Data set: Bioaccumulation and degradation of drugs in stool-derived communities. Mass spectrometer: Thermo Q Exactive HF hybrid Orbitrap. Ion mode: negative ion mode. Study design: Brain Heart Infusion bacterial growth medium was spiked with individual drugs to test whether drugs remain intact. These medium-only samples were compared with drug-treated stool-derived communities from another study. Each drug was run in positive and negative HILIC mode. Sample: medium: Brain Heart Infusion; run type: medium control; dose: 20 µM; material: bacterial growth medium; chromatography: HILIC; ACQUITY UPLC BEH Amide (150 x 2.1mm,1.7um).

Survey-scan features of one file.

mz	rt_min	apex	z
390.180	0.99	4.5e5	-
255.026	0.99	2.3e5	-
341.088	0.99	4.7e5	-
260.023	0.99	2.9e5	-
112.963	0.99	2.7e5	-
259.001	1.00	2.7e5	-
354.204	1.01	1.6e6	1
216.944	1.01	1.6e6	-
273.002	1.01	6.5e5	-
209.069	1.01	5.0e5	-
258.031	1.01	3.5e5	-
174.096	1.01	3.5e5	-
295.110	1.01	3.3e5	-
100.003	1.01	3.0e5	-
122.975	1.01	2.9e5	-
406.992	1.01	2.2e5	-
347.194	1.02	8.4e5	-
345.094	1.02	4.7e5	-
269.034	1.02	3.6e5	-
426.244	1.02	3.2e5	-
226.108	1.02	2.6e5	-
128.071	1.02	2.5e5	-
116.664	1.03	1.1e6	-
117.375	1.03	1.1e6	-
257.947	1.03	6.7e5	-
231.012	1.03	6.6e5	-
235.046	1.03	6.1e5	-
323.014	1.03	2.2e5	-
409.246	1.03	1.3e6	1
220.065	1.03	7.8e5	-
165.022	1.03	5.7e5	-
472.230	1.03	5.7e5	-
236.088	1.03	3.9e5	-
449.204	1.03	3.7e5	-
179.997	1.03	2.9e5	-
263.044	1.03	2.5e5	-
502.288	1.03	2.2e5	-
271.963	1.04	4.3e5	-
182.118	1.04	3.6e5	-
287.957	1.04	2.8e5	-
